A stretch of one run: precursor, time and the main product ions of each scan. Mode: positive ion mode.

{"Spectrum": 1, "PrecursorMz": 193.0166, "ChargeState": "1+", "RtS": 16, "peakList": [[56.0500, 643], [57.0704, 390], [67.0548, 500], [69.0704, 539], [73.0475, 357], [79.0546, 354], [81.0704, 689], [83.0497, 404], [91.0575, 328], [93.0700, 828], [95.0858, 999], [104.0705, 842], [107.0855, 966], [109.0648, 643], [109.1015, 651], [119.0857, 566], [121.0646, 561], [121.1012, 685], [123.0802, 457], [129.0720, 532], [133.1010, 625], [135.0806, 570], [135.1164, 769], [137.0589, 410], [137.0954, 497], [147.1164, 881], [149.0450, 490], [149.0592, 427], [149.0960, 626], [151.1112, 424], [167.0549, 956], [169.0343, 396], [175.1122, 327], [177.0544, 356], [177.0900, 377], [193.0168, 465]]}

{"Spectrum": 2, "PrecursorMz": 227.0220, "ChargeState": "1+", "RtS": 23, "peakList": [[55.0547, 703], [57.0704, 988], [67.0547, 459], [69.0703, 999], [71.0861, 365], [72.0817, 257], [81.0703, 409], [83.0856, 710], [86.0966, 485], [93.0702, 361], [95.0858, 360], [97.1017, 376], [119.0855, 313], [121.1008, 365], [123.0800, 369], [135.1167, 268], [145.1010, 433], [147.0804, 357], [159.0791, 252], [171.1173, 395], [173.1320, 448], [183.2048, 320], [187.1109, 280], [199.0736, 317]]}

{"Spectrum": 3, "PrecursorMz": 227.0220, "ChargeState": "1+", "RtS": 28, "peakList": [[55.0550, 861], [57.0706, 999], [69.0705, 692], [73.8827, 281], [83.0861, 529], [85.0659, 276], [86.0967, 380], [95.0857, 562], [97.1016, 395], [107.0854, 449], [121.0645, 434], [121.1013, 472], [135.0815, 326], [157.1017, 420], [159.0809, 416], [171.0806, 503], [171.1165, 543], [187.0740, 318]]}

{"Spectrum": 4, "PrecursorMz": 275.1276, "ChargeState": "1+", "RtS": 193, "peakList": [[69.0702, 494], [81.0701, 476], [93.0702, 584], [95.0492, 510], [95.0856, 615], [105.0702, 612], [107.0856, 668], [109.1014, 587], [119.0854, 750], [121.1013, 467], [131.0853, 572], [135.0806, 444], [143.0851, 715], [145.1006, 669], [147.0800, 665], [157.1006, 707], [159.1160, 801], [161.0958, 437], [167.1062, 448], [171.1166, 616], [173.0961, 482], [173.1326, 625], [175.1119, 478], [187.1112, 599], [197.8904, 657], [201.1262, 559], [203.1055, 478], [213.1269, 662], [215.1064, 435], [226.8929, 777], [229.1216, 702], [231.1015, 515], [231.1367, 857], [253.8802, 999], [257.1156, 449], [275.1264, 783]]}

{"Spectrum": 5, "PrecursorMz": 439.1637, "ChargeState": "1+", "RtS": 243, "peakList": [[57.0706, 93], [72.0811, 21], [74.0970, 999], [75.1002, 37], [86.0965, 21], [220.0736, 28], [239.0594, 71], [257.0694, 346], [258.0728, 37], [275.0798, 152]]}

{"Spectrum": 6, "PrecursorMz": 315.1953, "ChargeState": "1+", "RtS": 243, "peakList": [[74.0970, 597], [81.0702, 218], [85.0653, 280], [95.0859, 327], [105.0698, 218], [107.0857, 374], [109.1015, 277], [119.0857, 344], [121.1016, 344], [123.0803, 236], [131.0857, 252], [133.1010, 274], [145.0650, 371], [145.1005, 311], [147.0806, 494], [147.1172, 288], [149.0959, 370], [157.1016, 256], [159.1167, 258], [161.0961, 243], [171.1165, 318], [175.1112, 225], [183.1162, 230], [185.1319, 237], [187.1116, 673], [189.1275, 246], [209.1329, 277], [211.1111, 217], [217.1215, 230], [227.1424, 252], [251.1785, 256], [269.1890, 475], [271.1682, 288], [297.1830, 294], [299.1633, 294], [315.1941, 999]]}

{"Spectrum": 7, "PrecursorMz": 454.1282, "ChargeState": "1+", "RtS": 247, "peakList": [[55.9350, 50], [57.0706, 91], [74.0970, 999], [75.1003, 32], [95.0859, 25], [107.0861, 23], [119.0855, 22], [210.0321, 34], [218.7994, 37], [219.0106, 36], [237.0204, 72], [254.0236, 46], [255.0313, 293], [256.0354, 50], [273.0418, 378], [274.0444, 58]]}

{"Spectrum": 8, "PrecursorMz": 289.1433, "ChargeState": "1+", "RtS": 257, "peakList": [[69.0705, 149], [81.0704, 163], [93.0702, 179], [95.0859, 259], [105.0702, 158], [107.0858, 273], [109.0652, 141], [119.0857, 190], [121.0654, 141], [121.1012, 155], [123.0441, 708], [135.0804, 144], [143.0855, 170], [145.1013, 187], [147.1166, 142], [149.0598, 250], [157.1012, 187], [159.1165, 198], [161.0596, 367], [161.0958, 148], [163.0751, 229], [171.1163, 167], [173.0589, 150], [175.0750, 186], [175.1116, 222], [187.0754, 538], [199.1475, 176], [201.1274, 173], [203.1075, 151], [227.1429, 453], [243.1377, 999], [244.1411, 207], [245.1204, 224], [245.1527, 378], [273.1472, 154], [289.1422, 500]]}

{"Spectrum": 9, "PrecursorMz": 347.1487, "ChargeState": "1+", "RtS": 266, "peakList": [[74.0970, 567], [81.0705, 205], [95.0859, 270], [105.0702, 194], [107.0858, 361], [109.1015, 267], [119.0857, 239], [121.1014, 188], [133.1013, 181], [135.0807, 205], [145.1014, 216], [157.1013, 268], [159.1166, 260], [161.0596, 182], [163.0753, 193], [171.1168, 232], [183.1167, 182], [185.1325, 194], [197.1325, 195], [209.1322, 289], [211.1481, 310], [213.1278, 231], [227.1428, 327], [237.1272, 266], [239.1431, 320], [245.1527, 208], [255.1372, 441], [257.1528, 179], [273.1479, 257], [283.1317, 338], [283.1689, 304], [285.1843, 421], [301.1424, 485], [301.1792, 232], [331.1902, 243], [347.1464, 999]]}

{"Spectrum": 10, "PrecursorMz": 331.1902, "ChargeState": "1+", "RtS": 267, "peakList": [[69.0705, 211], [74.0970, 630], [81.0705, 307], [93.0704, 252], [95.0860, 301], [105.0700, 244], [107.0859, 486], [109.1016, 345], [119.0858, 284], [121.1014, 359], [131.0855, 261], [133.1013, 286], [135.0807, 275], [145.1012, 321], [147.0805, 471], [147.1165, 268], [157.1009, 217], [159.0805, 229], [159.1168, 388], [161.0962, 278], [163.0753, 309], [183.1167, 219], [199.1477, 293], [203.1065, 233], [211.1122, 221], [213.1270, 246], [215.1429, 259], [227.1430, 476], [243.1361, 214], [267.1721, 476], [269.1874, 482], [285.1824, 568], [287.1982, 392], [313.1772, 225], [315.1930, 398], [331.1880, 999]]}

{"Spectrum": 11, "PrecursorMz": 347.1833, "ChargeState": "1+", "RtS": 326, "peakList": [[71.0498, 88], [74.0970, 147], [81.0704, 83], [93.0703, 63], [95.0859, 112], [105.0701, 71], [107.0859, 139], [109.1015, 101], [119.0859, 87], [121.1013, 113], [133.1015, 66], [135.0806, 72], [145.1013, 77], [147.1169, 60], [149.0961, 61], [157.1012, 62], [159.1169, 99], [161.0963, 62], [167.1067, 63], [171.1170, 75], [173.1326, 67], [187.1119, 80], [197.1320, 72], [215.1430, 116], [255.1742, 68], [257.1896, 82], [261.1486, 61], [267.1741, 77], [283.1684, 171], [285.1841, 164], [301.1790, 129], [303.1951, 129], [313.1798, 67], [329.1743, 95], [331.1902, 134], [347.1830, 999]]}

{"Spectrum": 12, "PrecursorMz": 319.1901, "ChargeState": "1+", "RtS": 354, "peakList": [[59.0498, 308], [69.0705, 343], [74.0970, 816], [81.0703, 728], [93.0703, 662], [95.0859, 782], [105.0702, 449], [107.0858, 999], [109.1015, 670], [119.0857, 653], [121.1013, 795], [133.1011, 563], [135.0806, 374], [135.1170, 387], [137.0961, 342], [145.1012, 456], [147.0804, 425], [147.1168, 483], [149.0961, 983], [157.1014, 424], [159.1168, 646], [161.0960, 521], [163.1117, 310], [171.1166, 368], [173.1323, 438], [175.1119, 340], [187.1116, 362], [229.1591, 317], [231.0810, 424], [247.0748, 384], [255.1738, 316], [271.2053, 582], [273.1843, 357], [301.1789, 387], [301.2158, 801], [319.1887, 572]]}

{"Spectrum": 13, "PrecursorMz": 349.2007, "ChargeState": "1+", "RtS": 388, "peakList": [[71.0496, 87], [74.0970, 281], [81.0704, 140], [93.0703, 138], [95.0858, 154], [105.0701, 107], [107.0858, 282], [109.0652, 92], [109.1014, 171], [119.0856, 169], [121.1013, 229], [123.0805, 98], [133.1011, 143], [135.0805, 162], [137.0963, 98], [145.1012, 140], [147.1165, 128], [149.0960, 185], [157.1011, 107], [159.1166, 210], [167.1066, 178], [171.1169, 122], [173.1322, 163], [175.1116, 107], [205.1221, 106], [213.1634, 113], [215.1431, 90], [231.1740, 188], [243.1741, 179], [257.1897, 111], [285.1845, 175], [287.1994, 154], [289.1801, 150], [303.1948, 195], [331.1916, 98], [349.1993, 999]]}

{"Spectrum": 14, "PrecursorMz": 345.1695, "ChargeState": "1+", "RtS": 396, "peakList": [[69.0706, 158], [74.0970, 190], [81.0705, 179], [93.0703, 184], [95.0859, 208], [105.0701, 139], [107.0858, 300], [109.1013, 196], [119.0855, 232], [121.1012, 239], [133.1012, 177], [135.0805, 172], [145.1010, 143], [149.0961, 404], [159.1168, 186], [163.0749, 149], [177.0545, 149], [184.1332, 292], [201.0907, 141], [203.0707, 165], [203.1062, 198], [211.1117, 194], [213.1267, 163], [215.1069, 170], [239.1419, 154], [253.1574, 299], [257.1525, 203], [271.1678, 212], [281.1533, 282], [283.1674, 201], [292.0205, 177], [299.1638, 686], [300.1671, 178], [301.1798, 252], [329.1726, 252], [345.1667, 999]]}

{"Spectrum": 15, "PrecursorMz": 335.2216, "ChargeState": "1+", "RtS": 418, "peakList": [[69.0705, 484], [71.0497, 373], [74.0970, 678], [81.0704, 741], [93.0702, 611], [95.0860, 886], [105.0338, 370], [105.0702, 641], [107.0858, 829], [109.1015, 604], [119.0859, 750], [121.1012, 762], [123.0805, 342], [123.1167, 449], [131.0856, 375], [133.1015, 579], [135.0803, 420], [135.1170, 536], [137.0965, 354], [145.1009, 607], [147.1168, 526], [149.0959, 440], [159.1167, 690], [161.1327, 379], [163.1115, 379], [171.1175, 386], [173.1325, 999], [175.1489, 318], [185.1327, 379], [187.1481, 467], [210.1279, 319], [271.1684, 328], [271.2045, 641], [289.2148, 420], [317.2090, 339], [335.2182, 743]]}

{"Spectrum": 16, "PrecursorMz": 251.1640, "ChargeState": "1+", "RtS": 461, "peakList": [[59.0498, 67], [67.0548, 66], [69.0705, 77], [71.0497, 72], [81.0704, 152], [85.0653, 355], [93.0700, 103], [95.0858, 185], [97.0651, 702], [105.0701, 124], [107.0860, 107], [109.1013, 74], [119.0857, 73], [121.1013, 608], [123.1168, 74], [131.0857, 113], [133.1015, 62], [139.1117, 293], [145.1014, 111], [147.1168, 64], [155.0849, 109], [157.1011, 56], [159.1167, 146], [161.1326, 105], [167.1066, 200], [169.1007, 70], [181.1011, 72], [187.1479, 213], [195.1172, 109], [197.1324, 75], [205.1587, 999], [206.1618, 164], [209.1328, 109], [211.1484, 114], [233.1536, 59], [251.1618, 536]]}

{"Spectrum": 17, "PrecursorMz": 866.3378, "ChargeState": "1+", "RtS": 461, "peakList": [[91.0547, 38], [119.0493, 128], [137.0597, 133], [147.0440, 999], [148.0474, 109], [161.0598, 38], [175.0755, 23], [177.0548, 23], [187.0756, 22], [189.0909, 24], [219.1014, 62], [349.1425, 23], [361.1440, 32], [379.1535, 189], [380.1585, 50], [543.2039, 21]]}

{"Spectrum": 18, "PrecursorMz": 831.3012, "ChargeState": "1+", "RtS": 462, "peakList": [[74.0969, 44], [91.0541, 37], [119.0493, 114], [137.0597, 152], [147.0439, 999], [148.0474, 96], [175.0759, 33], [219.1016, 21], [333.1114, 30], [349.1432, 23], [361.1436, 25], [379.1537, 132], [380.1572, 38], [543.2021, 23]]}

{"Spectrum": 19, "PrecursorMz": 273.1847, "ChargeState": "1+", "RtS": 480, "peakList": [[57.0705, 334], [69.0704, 320], [81.0705, 633], [88.0762, 435], [91.0542, 280], [93.0703, 373], [95.0860, 744], [105.0702, 533], [106.0866, 329], [107.0496, 332], [107.0857, 546], [109.1016, 588], [119.0857, 506], [121.0649, 280], [121.1016, 610], [123.0801, 258], [131.0855, 320], [133.1012, 514], [135.1168, 341], [145.1012, 449], [147.0804, 472], [147.1169, 544], [157.1012, 300], [159.0798, 271], [159.1170, 321], [161.0965, 289], [161.1318, 341], [171.1167, 393], [173.0961, 314], [173.1323, 310], [191.1791, 276], [217.1951, 864], [227.1436, 462], [227.1788, 350], [229.1585, 399], [273.1845, 999]]}

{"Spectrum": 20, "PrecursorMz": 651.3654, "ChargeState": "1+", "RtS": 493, "peakList": [[57.0705, 36], [74.0970, 324], [95.0862, 34], [107.0492, 25], [107.0858, 38], [109.1012, 23], [120.0556, 50], [121.0652, 22], [121.1014, 29], [122.0815, 24], [133.1009, 21], [137.0596, 148], [145.1011, 23], [147.0439, 84], [147.0800, 25], [149.0960, 35], [151.0385, 44], [163.0749, 22], [175.0749, 33], [286.1539, 43], [319.1665, 999], [320.1699, 245], [321.1747, 24], [337.1765, 372], [338.1784, 91], [360.1931, 50], [361.1987, 20]]}

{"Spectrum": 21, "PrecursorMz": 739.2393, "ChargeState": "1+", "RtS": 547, "peakList": [[57.0705, 31], [69.0340, 38], [74.0970, 245], [81.0703, 29], [93.0701, 27], [95.0860, 33], [107.0496, 31], [107.0860, 26], [109.0267, 31], [109.1015, 29], [121.1013, 26], [137.0596, 63], [147.0440, 107], [151.0391, 24], [195.0627, 605], [196.0656, 56], [217.0918, 57], [217.1192, 24], [281.0992, 999], [282.1017, 141], [367.1360, 720], [368.1394, 146], [369.1396, 27], [395.0936, 43], [453.1727, 350], [454.1748, 87], [481.1280, 95], [482.1330, 26], [539.2096, 206], [540.2115, 69], [567.1647, 86], [625.2449, 223], [626.2492, 92], [653.1997, 76], [654.2064, 29], [739.2375, 639]]}

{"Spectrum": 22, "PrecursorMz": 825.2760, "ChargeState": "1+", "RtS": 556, "peakList": [[69.0339, 35], [74.0970, 167], [81.0703, 29], [93.0702, 28], [95.0859, 33], [107.0853, 25], [109.0267, 23], [121.1014, 21], [137.0598, 68], [147.0437, 48], [149.0956, 24], [163.0753, 22], [195.0628, 560], [196.0659, 51], [281.0993, 999], [282.1028, 142], [283.1046, 25], [303.3208, 30], [367.1361, 681], [367.1897, 26], [368.1388, 130], [369.1416, 23], [453.1730, 428], [454.1754, 98], [481.1281, 49], [539.2100, 212], [540.2170, 69], [567.1644, 83], [568.1698, 22], [625.2458, 127], [626.2491, 57], [653.2024, 53], [711.2777, 140], [712.2820, 61], [739.2354, 44], [825.2728, 263]]}

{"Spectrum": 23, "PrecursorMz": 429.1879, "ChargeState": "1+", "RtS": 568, "peakList": [[93.0703, 25], [95.0859, 24], [107.0858, 26], [119.0857, 28], [121.1013, 28], [147.0804, 43], [149.0960, 32], [161.0959, 29], [171.1167, 29], [175.1116, 21], [185.1322, 35], [187.1116, 34], [199.1119, 33], [201.1274, 32], [213.1273, 55], [213.1632, 31], [227.1428, 34], [227.1792, 57], [241.1949, 77], [251.1790, 29], [253.1944, 23], [269.1896, 238], [270.1930, 57], [287.2001, 175], [288.2034, 46], [297.1844, 999], [298.1878, 239], [299.1912, 29], [315.1949, 72]]}

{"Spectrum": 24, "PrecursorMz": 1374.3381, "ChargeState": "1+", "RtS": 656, "peakList": [[135.1173, 28], [152.8106, 49], [152.9215, 44], [167.0554, 33], [171.1166, 25], [173.1325, 33], [211.1488, 24], [225.0426, 31], [227.2550, 23], [269.0064, 26], [285.0099, 34], [286.0147, 25], [287.0072, 47], [299.0611, 38], [301.0614, 42], [315.1951, 24], [357.0667, 33], [361.0268, 46], [362.0251, 28], [599.4848, 39], [1360.2946, 24], [1374.3361, 999]]}

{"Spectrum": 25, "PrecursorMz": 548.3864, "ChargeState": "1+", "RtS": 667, "peakList": [[57.0705, 144], [74.0970, 999], [75.1001, 55]]}

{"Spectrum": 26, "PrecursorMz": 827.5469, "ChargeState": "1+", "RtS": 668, "peakList": [[74.0970, 999], [91.0549, 41], [91.9472, 33], [93.0702, 43], [95.0859, 112], [107.0860, 48], [109.1016, 36], [121.1015, 37], [123.1170, 31], [133.1004, 37], [135.1167, 40], [137.1324, 37], [137.9955, 32], [147.1167, 31], [170.0827, 29], [173.1315, 48], [175.1480, 32], [190.0267, 29], [191.1791, 82], [303.3202, 79], [309.2774, 72], [433.1996, 37], [434.2462, 52], [435.2542, 162], [436.2527, 42], [447.2173, 124], [448.2176, 43], [461.2321, 114], [462.2354, 61], [517.2570, 92], [518.2626, 60], [535.2689, 64], [780.8256, 36], [799.5395, 88], [800.5526, 41], [827.5435, 923]]}

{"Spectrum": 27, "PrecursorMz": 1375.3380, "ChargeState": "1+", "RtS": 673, "peakList": [[95.0858, 31], [109.1015, 21], [133.1010, 28], [145.1009, 15], [152.8099, 49], [152.9220, 33], [153.0336, 29], [159.1177, 16], [173.1322, 21], [191.1796, 24], [218.2521, 51], [218.2782, 54], [299.0585, 21], [303.3214, 25], [369.0852, 20], [493.5917, 18], [499.0924, 17], [1104.3458, 18], [1112.7726, 18], [1375.3376, 999]]}

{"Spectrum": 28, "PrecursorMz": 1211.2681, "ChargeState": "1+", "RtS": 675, "peakList": [[93.0701, 38], [95.0859, 64], [107.0860, 31], [109.1015, 68], [119.0853, 37], [121.1012, 61], [133.1014, 69], [135.1173, 41], [147.1169, 45], [149.1329, 47], [173.1324, 66], [175.9650, 30], [191.1803, 77], [197.1327, 31], [226.9516, 42], [259.8194, 28], [303.3394, 43], [364.8336, 37], [647.4023, 30], [744.1509, 33], [1003.9774, 32], [1097.8124, 31], [1211.2666, 999]]}

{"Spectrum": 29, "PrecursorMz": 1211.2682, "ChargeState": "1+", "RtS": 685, "peakList": [[86.0543, 24], [90.9771, 42], [93.0698, 33], [95.0860, 64], [105.0701, 53], [107.0859, 30], [109.1009, 42], [119.0855, 35], [121.1014, 58], [133.1013, 52], [135.1167, 49], [137.0965, 31], [145.1014, 46], [147.1165, 41], [149.1321, 40], [157.1013, 27], [158.9642, 55], [173.1326, 56], [191.1799, 56], [211.1477, 36], [213.1642, 35], [226.9516, 59], [290.1847, 32], [1098.7881, 38], [1211.2648, 999]]}

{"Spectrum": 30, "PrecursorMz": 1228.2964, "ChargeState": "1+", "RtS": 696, "peakList": [[91.0574, 37], [93.0703, 57], [95.0855, 113], [101.0637, 37], [105.0699, 52], [107.0857, 90], [109.1011, 83], [119.0859, 44], [121.1015, 58], [123.1173, 51], [133.1013, 82], [135.1167, 76], [145.1011, 60], [149.1327, 39], [158.9625, 32], [159.1162, 52], [161.1325, 36], [167.0547, 44], [173.1326, 83], [175.1493, 49], [187.1103, 41], [191.1790, 94], [225.0412, 35], [226.9512, 69], [285.0079, 50], [287.0058, 49], [299.0609, 59], [301.0618, 64], [355.0725, 37], [358.0678, 41], [359.0239, 43], [360.0287, 43], [362.0258, 44], [1051.3555, 39], [1116.8019, 43], [1228.2982, 999]]}

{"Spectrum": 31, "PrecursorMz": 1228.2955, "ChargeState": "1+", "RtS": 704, "peakList": [[90.9768, 42], [91.0575, 41], [93.0699, 53], [95.0856, 96], [109.1011, 90], [119.0855, 43], [121.1011, 68], [123.1167, 44], [131.0854, 34], [133.1007, 37], [145.1004, 39], [158.9637, 39], [159.1167, 41], [161.1322, 44], [173.1326, 53], [185.1324, 39], [189.1628, 33], [191.1801, 61], [197.1330, 36], [211.1472, 36], [226.9518, 84], [253.1954, 29], [260.0762, 27], [285.0101, 54], [286.0082, 44], [287.0062, 55], [290.0042, 30], [299.0615, 46], [301.0600, 55], [338.9933, 29], [355.0669, 32], [357.0700, 56], [361.0254, 39], [494.5096, 27], [1165.8615, 37], [1228.2954, 999]]}

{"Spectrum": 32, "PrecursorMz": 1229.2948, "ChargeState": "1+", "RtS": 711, "peakList": [[90.9770, 54], [93.0700, 50], [95.0855, 87], [102.8916, 24], [105.0703, 47], [107.0855, 51], [109.1013, 73], [121.1011, 48], [123.1168, 39], [133.1014, 34], [135.1164, 38], [147.1162, 35], [149.1333, 23], [158.9643, 51], [159.1167, 36], [163.1483, 26], [171.1168, 47], [173.1320, 40], [175.1485, 36], [186.9482, 25], [191.1797, 66], [199.1467, 25], [211.1489, 27], [223.2198, 31], [223.2418, 41], [226.9515, 87], [253.1947, 32], [265.9626, 35], [299.2000, 36], [362.9256, 29], [364.6734, 36], [404.7347, 24], [501.7383, 28], [601.3687, 24], [1229.2948, 999]]}

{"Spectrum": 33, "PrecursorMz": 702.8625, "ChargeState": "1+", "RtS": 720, "peakList": [[57.0704, 34], [60.0450, 21], [69.0704, 23], [71.0860, 23], [74.0970, 101], [81.0703, 22], [89.0602, 121], [90.9771, 780], [95.0858, 26], [133.0858, 43], [158.9640, 655], [226.9513, 999], [227.9538, 47], [294.9375, 25], [362.9259, 55]]}

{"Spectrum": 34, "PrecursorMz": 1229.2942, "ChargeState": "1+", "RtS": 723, "peakList": [[90.9771, 69], [93.0704, 29], [95.0857, 44], [107.0854, 49], [109.1011, 41], [119.0857, 33], [121.1011, 36], [133.1015, 40], [135.1166, 49], [151.0624, 37], [155.0853, 34], [158.9639, 50], [173.1326, 47], [191.1794, 87], [226.9514, 104], [253.1948, 33], [327.6773, 30], [757.8776, 38], [1229.2941, 999]]}

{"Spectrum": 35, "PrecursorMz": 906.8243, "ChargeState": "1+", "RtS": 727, "peakList": [[74.0970, 156], [90.9770, 201], [95.0857, 23], [158.9639, 202], [191.1797, 22], [226.9511, 420], [294.9394, 25], [362.9259, 80], [430.9106, 29], [469.2377, 23], [511.2464, 91], [513.2258, 21], [522.2049, 29], [533.2524, 35], [537.2255, 999], [538.2287, 150], [555.2358, 284], [556.2380, 46], [569.2531, 45], [571.2295, 38], [572.2389, 22], [581.2152, 338], [582.2172, 50], [587.2622, 211], [588.2654, 38], [599.2261, 26], [613.2418, 165], [614.2493, 27], [631.2517, 564], [632.2548, 90]]}

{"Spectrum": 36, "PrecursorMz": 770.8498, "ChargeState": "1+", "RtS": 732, "peakList": [[57.0705, 33], [74.0969, 163], [90.9770, 650], [95.0858, 29], [158.9639, 603], [191.1794, 23], [226.9510, 999], [227.9535, 51], [294.9389, 50], [362.9256, 96]]}

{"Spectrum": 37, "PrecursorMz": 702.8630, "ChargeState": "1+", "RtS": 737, "peakList": [[57.0705, 21], [74.0971, 63], [89.0602, 72], [90.9771, 718], [95.0858, 20], [133.0857, 31], [158.9640, 636], [159.9676, 21], [217.7856, 38], [226.9512, 999], [227.9552, 45], [294.9391, 26], [362.9273, 43]]}

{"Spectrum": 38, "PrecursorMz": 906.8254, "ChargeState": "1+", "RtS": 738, "peakList": [[69.0703, 28], [74.0970, 316], [81.0702, 38], [83.0860, 23], [90.9770, 478], [95.0857, 46], [107.0858, 22], [109.1014, 34], [121.1010, 32], [133.1011, 29], [158.9639, 516], [191.1788, 53], [226.9513, 999], [227.9549, 29], [265.9615, 34], [294.9378, 55], [303.3405, 43], [362.9260, 209], [430.9108, 76], [511.2456, 20], [537.2253, 205], [538.2244, 32], [555.2368, 72], [581.2163, 68], [587.2588, 35], [613.2359, 30], [631.2499, 131]]}

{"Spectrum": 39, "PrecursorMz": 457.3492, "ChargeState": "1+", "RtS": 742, "peakList": [[57.0706, 28], [62.9821, 31], [63.0170, 23], [64.9781, 36], [74.0970, 186], [80.9482, 38], [90.9768, 66], [129.9867, 53], [184.8882, 74], [185.8909, 29], [252.8748, 45], [255.0568, 55], [413.0885, 28], [457.3514, 999]]}

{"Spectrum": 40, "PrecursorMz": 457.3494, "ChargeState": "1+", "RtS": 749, "peakList": [[57.0707, 45], [62.9823, 35], [74.0971, 145], [89.0601, 29], [90.9768, 34], [122.8686, 24], [129.9878, 56], [179.1449, 24], [184.8901, 74], [255.0598, 49], [256.0661, 24], [373.9919, 26], [413.0909, 28], [457.3513, 999]]}

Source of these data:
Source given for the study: environmental samples
MS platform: Q Exactive HF
Preparation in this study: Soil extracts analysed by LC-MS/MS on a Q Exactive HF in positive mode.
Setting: forest
Method: positive mode LC-MS/MS, Q Exactive HF
Material: forest soil
Study: Tuebingen Forest Soil Meta-Metabolome
